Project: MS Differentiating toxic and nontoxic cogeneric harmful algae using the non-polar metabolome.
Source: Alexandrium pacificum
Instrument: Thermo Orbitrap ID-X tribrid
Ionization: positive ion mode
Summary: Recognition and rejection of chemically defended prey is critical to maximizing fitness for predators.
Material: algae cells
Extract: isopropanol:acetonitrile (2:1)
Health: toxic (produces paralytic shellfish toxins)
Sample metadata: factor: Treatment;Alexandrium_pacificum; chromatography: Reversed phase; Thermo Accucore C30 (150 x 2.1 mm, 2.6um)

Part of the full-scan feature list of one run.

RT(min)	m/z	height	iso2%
1.96	419.313	1.8e6	-
1.96	498.452	1.8e6	-
1.96	524.467	1.6e6	-
1.96	571.440	1.3e6	-
1.96	341.247	1.2e6	-
1.96	511.455	1.1e6	-
1.96	396.319	8.9e5	-
1.96	559.440	8.4e5	-
1.96	738.515	7.7e5	-
1.97	470.420	3.2e6	-
1.97	414.321	2.5e6	-
1.97	516.426	1.7e6	-
1.97	410.335	1.4e6	-
1.97	482.278	1.3e6	-
1.97	507.329	1.2e6	-
1.97	451.342	1.2e6	-
1.97	463.303	1.1e6	-
1.97	541.429	1.0e6	-
1.97	405.298	8.4e5	-
1.97	547.361	8.1e5	-
1.97	774.536	7.4e5	-
1.97	816.547	7.1e5	-
1.97	542.405	3.4e6	-
1.97	582.436	1.9e6	-
1.97	488.395	1.6e6	-
1.97	421.331	1.5e6	-
1.97	333.315	1.1e6	-
1.97	638.463	1.0e6	-
1.97	507.368	9.0e5	-
1.97	754.510	8.4e5	-
1.97	445.329	7.9e5	-
1.97	631.461	7.6e5	-
1.97	714.552	7.1e5	-
1.98	351.326	2.0e6	-
1.98	615.466	1.2e6	-
1.98	173.448	1.2e6	-
1.98	659.492	1.0e6	-
1.98	414.394	9.9e5	-
1.98	525.379	9.0e5	-
1.98	589.408	7.4e5	-
1.99	453.357	3.1e6	-
1.99	430.353	2.8e6	-
1.99	590.390	2.7e6	-
1.99	496.400	2.3e6	-
1.99	357.242	2.1e6	-
1.99	340.293	1.8e6	-
1.99	309.279	1.7e6	-
1.99	385.351	9.7e5	-
1.99	618.458	7.9e5	-
2.00	427.342	2.6e6	-
2.00	496.294	1.7e6	-
2.00	648.468	7.1e5	-
2.01	395.316	4.3e6	-
2.01	413.326	1.4e6	-
2.01	682.489	1.4e6	-
2.01	864.626	8.3e5	-
2.02	574.395	3.3e6	-
2.02	512.356	1.3e6	-
2.02	497.403	8.3e5	-
2.02	413.382	7.3e5	-
2.03	553.331	3.2e6	-
2.03	377.236	1.4e6	-
2.03	820.599	1.1e6	-
2.04	356.352	1.9e6	-
2.04	631.363	1.8e6	-
2.04	776.573	1.7e6	-
2.05	732.547	2.3e6	-
2.05	450.321	2.2e6	-
2.05	405.264	1.7e6	-
2.05	328.321	1.4e6	-
2.05	422.290	1.3e6	-
2.05	648.389	8.7e5	-
2.06	688.521	2.7e6	-
2.06	510.415	2.3e6	-
2.06	402.358	2.1e6	-
2.06	588.447	1.8e6	-
2.06	251.047	1.8e6	-
2.06	430.389	1.8e6	-
2.06	370.303	1.3e6	-
2.06	502.410	1.3e6	-
2.06	424.379	9.7e5	-
2.06	440.345	7.9e5	-
2.07	644.494	4.5e6	16
2.07	351.289	2.5e6	-
2.07	604.442	7.7e5	-
2.08	467.373	4.4e6	-
2.08	331.190	3.0e6	-
2.08	309.242	2.6e6	-
2.08	588.411	2.6e6	-
2.08	516.389	2.5e6	-
2.08	560.416	1.3e6	-
2.08	396.347	1.2e6	-
2.08	433.368	1.2e6	-
2.08	663.444	9.8e5	-
2.08	491.334	9.1e5	-
2.08	438.366	8.2e5	-
2.08	277.216	8.0e5	-
2.08	454.389	4.5e6	-
2.08	540.426	3.0e6	-
2.08	416.337	2.9e6	-
2.08	439.342	2.4e6	-
2.08	644.473	1.8e6	-
2.08	698.484	1.4e6	-
2.08	555.445	1.4e6	-
2.08	712.500	1.4e6	-
2.08	465.357	1.4e6	-
2.08	419.352	1.3e6	-
2.08	575.392	1.1e6	-
2.08	511.419	1.1e6	-
2.08	323.294	9.3e5	-
2.08	515.450	7.6e5	-
2.08	647.413	7.4e5	-
2.08	553.410	7.1e5	-
2.09	466.426	1.3e6	-
2.09	629.482	1.3e6	-
2.09	587.321	1.1e6	-
2.09	688.500	9.7e5	-
2.09	529.466	9.0e5	-
2.09	361.310	7.5e5	-
2.10	285.290	2.7e6	-
2.10	586.431	2.5e6	-
2.10	517.371	1.6e6	-
2.10	524.325	1.4e6	-
2.10	589.319	1.4e6	-
2.10	601.450	1.3e6	-
2.10	660.468	1.2e6	-
2.10	461.360	1.1e6	-
2.10	772.521	1.0e6	-
2.10	365.341	9.1e5	-
2.10	473.367	8.7e5	-
2.10	505.387	8.2e5	-
2.11	626.426	3.1e6	-
2.11	333.279	2.3e6	-
2.11	616.442	2.1e6	-
2.11	610.468	2.0e6	-
2.11	380.324	1.6e6	-
2.11	702.479	1.4e6	-
2.11	399.347	1.4e6	-
2.11	489.355	1.3e6	-
2.11	574.468	1.3e6	-
2.11	566.442	1.3e6	-
2.11	475.339	1.1e6	-
2.11	589.408	9.8e5	-
2.11	577.408	9.4e5	-
2.11	627.466	9.2e5	-
2.11	810.573	8.9e5	-
2.11	523.399	8.8e5	-
2.11	661.429	8.2e5	-
2.11	631.457	7.3e5	-
2.12	500.431	3.5e6	-
2.12	573.413	1.0e6	-
2.12	519.366	8.9e5	-
2.13	640.478	2.4e6	-
2.13	407.352	2.3e6	-
2.13	680.510	1.3e6	-
2.13	447.383	9.9e5	-
2.13	407.337	9.4e5	-
2.13	652.478	9.3e5	-
2.13	535.398	8.5e5	-
2.13	689.460	7.5e5	-
2.13	675.444	7.0e5	-
2.14	380.337	3.9e6	-
2.14	600.447	2.8e6	-
2.14	544.421	2.5e6	-
2.14	429.319	2.4e6	-
2.14	656.473	2.3e6	-
2.14	449.363	1.2e6	-
2.14	403.318	1.2e6	-
2.14	497.384	1.1e6	-
2.14	716.531	1.0e6	-
2.14	674.484	9.8e5	-
2.14	605.403	9.5e5	-
2.14	591.387	7.9e5	-
2.14	632.473	7.5e5	-
2.15	482.457	4.9e6	-
2.15	856.557	4.0e6	-
2.15	568.457	3.7e6	-
2.15	363.311	3.4e6	-
2.15	363.326	2.6e6	-
2.15	319.284	2.4e6	-
2.15	385.292	2.1e6	-
2.15	599.471	1.7e6	-
2.15	377.341	1.6e6	-
2.15	403.284	1.6e6	-
2.15	726.515	1.4e6	-
2.15	375.326	1.2e6	-
2.15	405.336	1.1e6	-
2.15	611.471	1.1e6	-
2.15	655.498	1.1e6	-
2.15	608.489	1.0e6	-
2.15	591.423	1.0e6	-
2.15	491.409	9.4e5	-
2.15	473.403	7.8e5	-
2.15	696.468	7.7e5	-
2.15	447.344	7.7e5	-
2.16	542.442	4.8e6	-
2.16	528.426	4.6e6	-
2.16	440.410	2.9e6	-
2.16	420.311	2.4e6	-
2.16	297.279	2.4e6	-
2.16	698.520	2.3e6	-
2.16	686.505	1.6e6	-
2.16	336.311	1.3e6	-
2.16	744.505	1.2e6	-
2.16	580.457	9.2e5	-
2.16	645.434	9.0e5	-
2.16	596.416	8.8e5	-
2.16	812.552	8.7e5	-
2.16	633.434	8.6e5	-
2.16	760.557	7.5e5	-
2.16	639.503	7.3e5	-
2.17	409.331	4.4e6	-
2.17	453.394	3.1e6	-
2.17	654.458	2.6e6	-
2.17	393.336	2.4e6	-
2.17	648.390	2.2e6	-
2.17	670.489	2.2e6	-
2.17	335.295	2.1e6	-
2.17	370.332	2.0e6	-
2.17	585.456	1.4e6	-
2.17	834.615	1.4e6	-
2.17	497.439	1.3e6	-
2.17	525.415	1.3e6	-
2.17	756.526	1.3e6	-
2.17	814.568	1.1e6	-
2.17	657.477	1.1e6	-
2.17	878.641	1.0e6	-
2.17	800.552	1.0e6	-
2.17	433.329	9.9e5	-
2.17	613.352	9.2e5	-
2.17	538.341	8.9e5	-
2.17	396.355	8.7e5	-
2.18	642.479	3.3e6	-
2.18	614.463	3.0e6	-
2.18	854.493	2.4e6	-
2.18	790.589	1.9e6	-
2.18	714.515	1.7e6	-
2.18	312.363	1.7e6	-
2.18	754.547	1.4e6	-
2.18	619.418	1.0e6	-
2.18	710.484	8.8e5	-
2.18	645.476	8.4e5	-
2.18	422.290	8.1e5	-
2.19	746.563	2.9e6	-
2.19	598.453	2.8e6	-
2.19	684.505	2.5e6	-
2.19	724.411	2.5e6	-
2.19	365.305	2.5e6	-
2.19	637.305	2.4e6	-
2.19	738.426	2.2e6	-
2.19	682.364	2.2e6	-
2.19	724.536	1.3e6	-
2.19	713.540	9.3e5	-
2.19	603.424	8.0e5	-
2.19	766.547	7.5e5	-
2.19	816.583	7.4e5	-
2.19	702.536	4.0e6	-
2.19	496.436	3.7e6	-
2.19	554.442	3.5e6	-
2.19	554.426	3.2e6	-
2.19	347.294	2.0e6	-
2.19	529.429	1.8e6	-
2.19	638.499	1.8e6	-
2.19	700.500	1.8e6	-
2.19	543.445	1.6e6	-
2.19	435.347	1.4e6	-
2.19	782.578	1.4e6	-
2.19	768.562	1.3e6	-
2.19	479.373	1.3e6	-
2.19	784.557	1.3e6	-
2.19	962.548	1.3e6	-
2.19	772.557	1.3e6	-
2.19	594.473	1.2e6	-
2.19	493.389	1.2e6	-
2.19	405.264	1.2e6	-
2.19	683.529	1.1e6	-
2.19	768.526	9.0e5	-
2.20	556.457	4.4e6	-
2.20	468.405	3.9e6	-
2.20	570.436	3.8e6	-
2.20	584.452	3.6e6	-
2.20	628.478	3.2e6	-
2.20	451.378	3.0e6	-
2.20	481.389	2.7e6	-
2.20	656.510	2.6e6	-
2.20	626.463	2.4e6	-
2.20	728.531	2.3e6	-
2.20	668.510	2.2e6	-
2.20	654.494	2.1e6	-
2.20	510.400	2.1e6	-
2.20	538.447	2.0e6	-
2.20	672.505	2.0e6	-
2.20	700.536	1.8e6	-
2.20	742.547	1.7e6	-
2.20	627.503	1.7e6	-
2.20	441.357	1.7e6	-
2.20	652.515	1.6e6	-
2.20	173.448	1.5e6	-
2.20	426.366	1.4e6	-
2.20	544.457	1.4e6	-
2.20	770.542	1.4e6	-
2.20	429.377	1.3e6	-
2.20	738.552	1.3e6	-
2.20	744.526	1.3e6	-
2.20	574.431	1.3e6	-
2.20	611.508	1.3e6	-
2.20	702.515	1.2e6	-
2.20	573.453	1.2e6	-
2.20	796.558	1.2e6	-
2.20	730.510	1.2e6	-
2.20	758.542	1.1e6	-
2.20	463.378	1.1e6	-
2.20	964.563	1.0e6	-
2.20	641.482	1.0e6	-
2.20	353.389	1.0e6	-
2.20	699.560	9.7e5	-
2.20	666.494	9.5e5	-
2.20	687.524	8.8e5	-
2.20	643.461	8.4e5	-
2.20	741.534	8.3e5	-
2.21	465.394	4.7e6	-
2.21	510.452	3.6e6	-
2.21	558.436	2.3e6	-
2.21	279.232	1.5e6	-
2.21	798.573	1.3e6	-
2.21	826.604	1.3e6	-
2.21	551.431	1.1e6	-
2.21	523.399	1.0e6	-
2.21	694.525	9.7e5	-
2.21	826.568	8.8e5	-
2.21	469.352	7.1e5	-
2.22	598.468	3.3e6	-
2.22	642.437	3.0e6	-
2.22	389.269	2.5e6	-
2.22	868.509	1.3e6	-
2.23	412.379	4.1e6	-
2.23	626.499	4.0e6	-
2.23	454.426	3.9e6	-
2.23	582.473	3.6e6	-
2.23	526.483	3.4e6	-
2.23	552.499	2.6e6	-
2.23	384.347	2.4e6	-
2.23	524.431	1.9e6	-
2.23	531.387	1.9e6	-
2.23	391.357	1.8e6	-
2.23	557.461	1.7e6	-
2.23	667.461	1.5e6	-
2.23	710.520	1.5e6	-
2.23	714.552	1.5e6	-
2.23	740.531	1.4e6	-
2.23	369.384	1.3e6	-
2.23	730.547	1.2e6	-
2.23	575.413	1.2e6	-
2.23	509.384	1.2e6	-
2.23	430.389	1.1e6	-
2.23	752.531	1.0e6	-
2.23	743.550	1.0e6	-
2.23	502.410	8.8e5	-
2.23	785.561	7.2e5	-
2.24	470.420	4.1e6	-
2.24	682.525	2.5e6	-
2.24	530.442	2.1e6	-
2.24	624.484	2.1e6	-
2.24	666.458	1.9e6	-
2.24	461.360	1.6e6	-
2.24	630.494	1.6e6	-
2.24	558.473	1.3e6	-
2.24	438.366	9.9e5	-
2.24	844.578	7.0e5	-
2.25	592.388	3.1e6	-
2.25	586.468	2.9e6	-
2.25	495.404	2.8e6	-
2.25	680.473	2.3e6	-
2.25	455.373	1.9e6	-
2.25	712.536	1.9e6	-
2.25	658.489	1.8e6	-
2.25	770.578	1.7e6	-
2.25	339.326	1.5e6	-
2.25	786.573	1.3e6	-
2.25	487.419	1.1e6	-
2.25	657.513	1.1e6	-
2.25	674.520	7.1e5	-
2.26	884.589	4.5e6	-
2.26	443.334	4.5e6	-
2.26	487.361	3.9e6	-
2.26	479.410	2.3e6	-
2.26	694.489	1.6e6	-
2.26	784.594	1.5e6	-
2.26	583.476	1.2e6	-
2.26	669.513	1.1e6	-
2.26	699.524	1.1e6	-
2.26	513.471	1.1e6	-
2.26	452.382	1.1e6	-
2.26	397.237	1.1e6	-
2.26	828.583	1.1e6	-
2.26	567.462	9.7e5	-
2.27	472.400	4.6e6	-
2.27	612.483	3.7e6	-
2.27	642.494	3.0e6	-
2.27	572.452	3.0e6	-
